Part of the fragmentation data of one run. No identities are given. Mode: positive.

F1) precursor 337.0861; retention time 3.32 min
99.043,0.134
105.109,0.150
137.102,0.150
152.065,0.128
167.105,0.123
184.142,0.139
202.169,0.160
221.121,0.134
227.139,0.123
267.086,0.134
279.115,0.123
311.121,0.123
335.141,0.257
335.181,1.000

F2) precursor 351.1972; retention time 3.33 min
105.033,0.162
106.034,0.162
109.065,0.169
117.067,0.182
123.040,0.250
151.092,0.230
208.080,0.189
235.093,0.547
250.070,0.176
273.127,0.169
293.132,0.196
333.173,0.243
349.162,0.399
349.197,1.000

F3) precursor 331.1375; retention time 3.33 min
105.032,0.248
137.057,0.149
149.057,1.000
150.064,0.210
151.074,0.131
181.065,0.125
189.092,0.102
213.106,0.117
227.103,0.117
255.102,0.099
277.173,0.175
285.113,0.122
287.124,0.117
313.141,0.187

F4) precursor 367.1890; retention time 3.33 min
198.113,0.022
243.097,0.045
244.098,0.039
251.122,0.080
252.123,0.021
278.114,0.022
291.158,0.022
293.130,0.050
309.166,0.031
349.203,0.024
365.134,1.000
365.189,0.109

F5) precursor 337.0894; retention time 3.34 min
91.053,0.084
123.046,0.101
127.113,0.181
143.107,0.084
181.130,0.093
203.063,0.106
203.111,0.127
224.099,0.101
231.102,0.097
241.107,0.093
249.081,0.101
286.112,0.118
293.051,0.093
335.180,1.000

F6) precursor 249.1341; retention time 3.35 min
97.968,0.844
107.085,0.782
112.990,0.813
129.037,0.750
145.098,1.000
162.030,0.875
175.013,0.906
176.110,0.782
188.058,0.938
189.169,0.938
191.099,0.813
201.181,0.844
223.106,0.875
240.061,0.782

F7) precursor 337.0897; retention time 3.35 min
93.066,0.176
105.035,0.148
113.058,0.136
133.019,0.131
166.160,0.125
175.117,0.142
183.102,0.125
191.140,0.125
222.074,0.136
236.098,0.171
239.089,0.142
241.073,0.136
301.131,0.142
335.181,1.000

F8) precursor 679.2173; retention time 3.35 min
197.073,0.073
283.160,0.077
336.190,0.077
337.103,0.648
338.104,0.182
351.173,0.068
351.205,0.070
365.135,1.000
366.142,0.282
367.141,0.102
367.208,0.095
411.131,0.061
459.281,0.061
642.703,0.061

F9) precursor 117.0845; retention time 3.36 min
89.057,1.000
90.058,0.306
91.051,0.259
115.077,0.294

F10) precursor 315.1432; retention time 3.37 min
105.032,0.337
106.036,0.052
131.046,0.071
149.058,0.798
150.062,0.113
177.091,0.079
211.073,0.234
225.090,0.099
237.089,0.121
241.078,0.075
279.136,1.000
280.138,0.149
297.146,0.121
313.160,0.107

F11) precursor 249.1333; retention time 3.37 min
97.971,0.823
105.032,0.676
123.086,0.794
145.021,0.676
157.060,0.676
160.049,0.676
173.050,0.647
175.059,0.676
177.088,0.676
182.083,0.765
189.071,0.735
226.059,0.705
231.142,1.000
234.083,0.676

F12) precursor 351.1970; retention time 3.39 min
101.053,0.215
141.164,0.215
148.080,0.215
189.106,0.310
201.111,0.879
202.113,0.345
225.061,0.215
273.168,1.000
291.181,0.319
295.220,0.215
300.163,0.224
333.207,0.241
349.162,0.440
349.199,0.302

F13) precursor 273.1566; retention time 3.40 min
101.059,0.180
103.052,0.080
111.041,0.646
119.083,0.080
128.113,0.077
129.052,1.000
147.064,0.096
149.058,0.158
165.088,0.093
183.099,0.248
201.109,0.978
202.112,0.177
224.081,0.084
257.243,0.125

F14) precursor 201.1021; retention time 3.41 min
101.058,0.433
102.060,0.049
109.095,0.051
111.042,1.000
112.045,0.089
121.067,0.035
129.053,0.770
130.055,0.177
137.096,0.077
147.063,0.073
149.076,0.031
155.105,0.076
181.084,0.035
183.098,0.046

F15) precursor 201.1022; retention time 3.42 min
101.058,0.578
102.062,0.025
111.043,1.000
112.045,0.083
129.053,0.848
130.056,0.075
137.093,0.064
147.063,0.054
155.106,0.040
183.099,0.131

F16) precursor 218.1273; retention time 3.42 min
101.056,0.030
105.032,0.042
111.043,0.219
119.083,0.031
121.026,0.026
123.009,0.029
129.052,0.295
130.057,0.027
147.062,0.058
166.092,0.027
183.099,0.087
201.111,1.000
202.111,0.119
203.113,0.058

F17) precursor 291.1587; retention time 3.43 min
99.081,0.108
111.042,0.601
129.051,0.164
140.942,0.116
159.087,0.116
183.098,0.119
201.111,1.000
202.115,0.138
231.131,0.138
250.158,0.108
255.156,0.131
272.992,0.104
273.169,0.216
291.158,0.149

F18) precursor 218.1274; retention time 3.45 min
101.057,0.122
111.042,0.137
119.033,0.079
121.105,0.076
129.053,0.170
137.058,0.076
160.989,0.119
177.128,0.082
183.096,0.100
184.106,0.073
196.078,0.076
201.110,1.000
202.113,0.234
208.100,0.085

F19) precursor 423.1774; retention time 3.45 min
143.110,0.085
185.044,0.092
193.051,0.078
223.091,1.000
224.094,0.128
225.107,0.220
226.114,0.078
226.139,0.099
245.140,0.156
249.153,0.085
305.135,0.181
370.254,0.099
407.240,0.124
421.251,0.082

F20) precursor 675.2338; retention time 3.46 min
137.058,0.148
151.037,1.000
152.041,0.134
163.074,0.132
169.048,0.173
181.048,0.119
295.128,0.058
313.089,0.949
314.094,0.122
327.154,0.172
331.146,0.059
337.100,0.156
365.134,0.333
366.139,0.058

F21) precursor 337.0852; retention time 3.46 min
95.085,0.548
109.025,0.595
143.079,0.571
173.126,0.500
193.064,0.500
205.159,0.595
277.157,0.500
291.128,0.619
299.075,0.500
315.051,0.786
317.108,0.524
322.209,0.571
335.180,1.000
335.235,0.595

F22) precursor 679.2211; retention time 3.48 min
125.057,0.036
137.061,0.109
161.102,0.039
181.051,0.071
208.071,0.036
335.179,0.061
337.103,0.410
338.103,0.089
351.205,0.053
365.133,1.000
366.137,0.173
367.142,0.036
367.188,0.039
367.226,0.036

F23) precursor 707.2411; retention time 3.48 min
136.052,0.053
233.153,0.053
245.196,0.063
263.169,0.053
291.084,0.069
332.080,0.055
365.132,1.000
365.191,0.061
366.135,0.236
367.143,0.109
395.166,0.077
398.092,0.057
484.199,0.061
547.984,0.071

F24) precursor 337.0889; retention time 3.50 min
110.097,0.115
183.083,0.106
193.089,0.115
199.063,0.119
217.159,0.106
242.123,0.106
249.147,0.123
257.069,0.119
257.252,0.115
281.717,0.132
288.110,0.128
319.179,0.150
335.141,0.132
335.180,1.000

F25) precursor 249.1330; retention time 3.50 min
94.073,0.488
133.038,0.465
139.111,0.512
155.033,0.488
197.115,0.488
211.065,0.744
221.115,0.535
228.117,0.488
229.063,0.395
232.076,0.372
232.183,0.651
241.107,0.465
247.085,1.000
247.136,0.465

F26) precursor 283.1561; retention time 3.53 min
107.048,1.000
108.051,0.202
133.064,0.180
135.114,0.128
145.100,0.071
147.080,0.164
147.116,0.074
159.070,0.071
173.139,0.068
175.110,0.109
185.098,0.068
189.124,0.235
213.132,0.068
265.155,0.120

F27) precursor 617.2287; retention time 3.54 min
125.062,0.690
170.995,0.466
201.006,0.448
283.170,0.603
308.165,0.466
309.174,0.673
318.143,0.448
337.097,1.000
339.116,0.569
367.970,0.569
439.749,0.466
449.251,0.448
614.246,0.759
614.750,0.914

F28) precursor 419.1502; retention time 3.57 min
115.052,0.209
145.062,0.240
156.054,0.137
167.066,0.214
173.057,0.303
190.060,0.177
205.084,1.000
217.084,0.377
235.094,0.230
265.103,0.260
330.107,0.136
331.115,0.149
383.147,0.275
401.155,0.225

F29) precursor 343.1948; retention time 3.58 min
91.051,0.041
97.063,0.047
105.032,0.445
106.037,0.133
163.074,1.000
164.077,0.185
165.081,0.075
177.088,0.039
197.096,0.042
211.166,0.044
271.100,0.041
291.193,0.050
309.203,0.054
325.138,0.130

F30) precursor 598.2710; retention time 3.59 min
124.999,0.422
147.085,0.118
184.071,1.000
227.073,0.128
233.803,0.166
286.163,0.114
367.086,0.123
381.229,0.114
409.253,0.118
415.138,0.123
432.012,0.142
491.767,0.118
586.263,0.133
595.330,0.147

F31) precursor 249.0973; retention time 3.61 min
105.068,0.343
112.079,0.343
119.085,0.314
134.106,0.400
152.065,0.329
163.113,0.386
167.046,0.400
181.087,0.314
193.119,1.000
207.083,0.357
213.098,0.357
228.114,0.329
229.091,0.357
242.102,0.343

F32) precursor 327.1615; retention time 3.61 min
109.065,0.744
141.109,0.605
183.102,1.000
185.117,0.558
191.074,0.698
211.209,0.675
224.081,0.581
250.152,0.581
267.066,0.605
285.278,0.675
291.153,0.744
295.181,0.976
309.168,0.930
325.196,0.698

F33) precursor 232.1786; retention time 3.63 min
88.075,0.100
99.023,0.104
105.032,0.380
106.085,0.836
110.103,0.092
127.105,0.124
131.032,0.092
135.112,0.104
171.136,1.000
173.092,0.100
180.087,0.112
203.059,0.120
214.179,0.124
215.014,0.108

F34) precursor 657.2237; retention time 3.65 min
133.062,0.173
181.047,1.000
199.054,0.133
201.124,0.117
235.096,0.077
283.079,0.105
297.145,0.094
315.153,0.133
321.148,0.084
339.151,0.082
343.101,0.390
344.102,0.168
423.178,0.097
655.343,0.079

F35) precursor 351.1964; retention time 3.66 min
119.087,0.229
151.098,0.221
169.051,0.189
181.122,0.229
194.947,0.189
226.277,0.213
231.096,0.254
251.160,0.205
254.111,0.221
270.106,0.197
322.212,0.205
333.198,0.336
349.160,0.565
349.194,1.000

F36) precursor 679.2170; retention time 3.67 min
333.171,0.051
335.179,0.060
337.103,0.595
337.197,0.060
338.105,0.141
363.171,0.060
365.133,1.000
365.195,0.100
366.136,0.210
367.137,0.074
421.147,0.051
496.797,0.046
522.654,0.062
603.419,0.053

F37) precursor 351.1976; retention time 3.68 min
105.031,0.395
124.079,0.228
139.079,0.263
149.067,0.219
174.137,0.237
195.063,0.237
195.098,0.298
225.124,0.211
262.128,0.219
263.094,0.219
316.202,0.219
333.208,0.491
349.157,0.509
349.197,1.000

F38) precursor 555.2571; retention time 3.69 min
167.071,0.136
185.081,0.121
211.061,0.153
217.082,0.109
221.101,0.112
229.071,0.142
247.086,0.186
365.141,0.118
383.170,1.000
384.175,0.147
401.184,0.519
553.214,0.139
553.291,0.386
553.327,0.168

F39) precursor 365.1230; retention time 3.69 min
105.030,0.120
111.078,0.078
115.052,0.081
155.102,0.274
163.069,0.168
195.097,1.000
201.100,0.115
210.099,0.098
251.102,0.075
267.164,0.084
278.145,0.142
299.120,0.075
363.176,0.142
363.208,0.182

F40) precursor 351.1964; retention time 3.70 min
123.047,0.164
135.029,0.141
153.086,0.220
179.006,0.169
197.132,0.136
204.189,0.147
207.155,0.175
221.136,0.169
255.097,0.141
263.094,0.186
311.083,0.141
319.218,0.141
349.159,0.650
349.195,1.000

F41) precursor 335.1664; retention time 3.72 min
99.079,0.443
106.035,0.462
109.069,0.423
133.099,0.443
149.059,0.769
150.061,1.000
155.071,0.462
157.097,0.443
167.069,0.519
205.159,0.481
235.164,0.519
265.052,0.673
269.186,0.443
297.177,0.481

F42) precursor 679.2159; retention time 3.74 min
151.075,0.044
169.079,0.059
181.049,0.049
335.182,0.124
337.102,0.471
338.104,0.158
363.209,0.043
365.133,1.000
366.138,0.225
367.142,0.080
368.151,0.059
378.254,0.047
482.303,0.049
513.076,0.043

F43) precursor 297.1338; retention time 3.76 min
165.068,0.235
181.064,0.146
189.067,0.173
190.074,0.129
194.070,0.186
199.073,0.186
211.072,0.250
219.076,0.120
223.074,0.257
237.089,0.636
238.092,0.169
261.124,0.182
279.136,1.000
280.138,0.142

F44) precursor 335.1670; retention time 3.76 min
105.030,0.838
109.061,0.368
149.059,0.515
150.060,1.000
152.065,0.353
159.125,0.441
204.076,0.368
217.165,0.412
234.999,0.368
241.098,0.382
280.141,0.397
306.096,0.368
333.169,0.809
333.204,0.471

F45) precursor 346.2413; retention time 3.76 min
106.035,0.104
107.082,0.120
127.110,0.092
155.106,0.086
163.074,0.308
164.077,0.305
193.157,0.107
211.168,0.608
212.168,0.120
275.196,0.196
293.210,0.257
294.214,0.137
311.218,1.000
312.224,0.176

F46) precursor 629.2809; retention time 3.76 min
194.104,0.130
199.071,0.233
211.074,0.109
223.075,0.320
225.087,0.118
237.087,0.236
238.100,0.184
279.135,0.305
280.140,0.109
297.146,1.000
298.149,0.266
315.152,0.148
316.161,0.112
365.129,0.127

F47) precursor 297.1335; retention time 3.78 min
105.032,0.266
177.087,0.377
189.068,0.190
194.069,0.201
205.060,0.152
209.114,0.246
211.073,0.166
237.087,1.000
246.109,0.149
257.244,0.360
279.136,0.626
280.139,0.211
295.150,0.184
295.186,0.163

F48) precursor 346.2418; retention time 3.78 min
110.070,0.141
149.089,0.170
155.102,0.162
163.072,0.457
165.123,0.170
175.143,0.137
193.156,0.257
211.168,0.344
275.201,0.228
276.194,0.154
291.181,0.158
293.209,0.494
294.218,0.249
311.217,1.000

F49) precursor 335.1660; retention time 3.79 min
119.024,0.323
137.058,0.250
149.059,0.573
150.063,1.000
155.068,0.250
177.117,0.250
181.097,0.271
189.049,0.271
239.067,0.312
253.183,0.292
299.220,0.271
301.181,0.271
333.168,0.510
333.189,0.385

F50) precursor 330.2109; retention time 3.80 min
105.032,0.182
138.096,0.061
149.057,1.000
149.100,0.057
150.061,0.081
155.106,0.072
167.105,0.068
205.122,0.059
209.116,0.563
210.119,0.110
275.161,0.075
277.178,0.116
295.187,0.599
296.189,0.265

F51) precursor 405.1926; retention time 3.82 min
105.031,0.155
111.077,0.144
117.000,0.162
123.080,0.170
160.988,0.258
163.075,0.159
178.999,0.266
214.072,0.144
215.024,0.199
217.139,0.155
223.079,1.000
232.085,0.424
311.122,0.627
405.194,0.262

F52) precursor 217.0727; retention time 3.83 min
97.060,0.455
105.033,0.432
107.083,0.727
131.087,0.659
135.117,0.909
153.123,1.000
181.113,0.455
197.026,0.432
215.023,0.659

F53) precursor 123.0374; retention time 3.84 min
96.086,0.047
97.102,0.052
105.032,1.000
106.033,0.133
107.037,0.064

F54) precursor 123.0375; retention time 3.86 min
104.899,0.172
105.032,1.000
106.034,0.145
107.087,0.152

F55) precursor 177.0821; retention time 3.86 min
102.089,0.073
105.032,1.000
105.070,0.083
106.035,0.086
122.003,0.080
123.041,0.246
124.048,0.083
129.020,0.080
141.081,0.083
147.031,0.308
157.130,0.076
165.046,0.076
167.043,0.090
175.143,0.080

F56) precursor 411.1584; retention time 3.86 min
105.032,0.033
160.990,0.024
178.998,0.021
217.081,1.000
218.084,0.089
223.078,0.148
225.043,0.020
225.075,0.033
232.082,0.040
287.047,0.024
305.056,0.030
311.119,0.119
312.131,0.022
411.160,0.027

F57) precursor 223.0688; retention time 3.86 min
105.032,0.985
117.067,0.391
160.988,0.913
178.998,0.594
187.048,0.377
196.055,0.623
197.010,0.493
209.068,0.333
210.072,0.362
213.086,0.391
214.074,1.000
214.117,0.348
215.021,0.928
221.112,0.580

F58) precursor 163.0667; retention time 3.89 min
99.059,0.027
105.032,1.000
106.036,0.116
106.945,0.027
113.963,0.027
115.945,0.038
121.098,0.030
123.080,0.031
129.019,0.030
135.040,0.034
145.074,0.041
152.075,0.038
157.983,0.027

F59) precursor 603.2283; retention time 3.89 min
109.061,0.042
131.082,0.054
144.075,0.050
169.056,0.041
261.108,0.156
333.204,0.050
336.205,0.045
337.100,0.042
365.134,1.000
366.137,0.256
367.145,0.048
384.125,0.078
454.221,0.042
498.957,0.045

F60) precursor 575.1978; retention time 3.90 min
107.083,0.073
131.091,0.050
197.026,0.046
261.106,0.196
261.189,0.046
262.110,0.110
307.189,0.050
331.211,0.048
337.104,1.000
338.107,0.202
365.134,0.218
379.206,0.048
543.229,0.050
573.266,0.070

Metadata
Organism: Homo sapiens
Acquired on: maXis
Preparation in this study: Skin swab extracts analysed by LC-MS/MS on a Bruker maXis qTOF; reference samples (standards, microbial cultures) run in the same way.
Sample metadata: material: skin swab
Project: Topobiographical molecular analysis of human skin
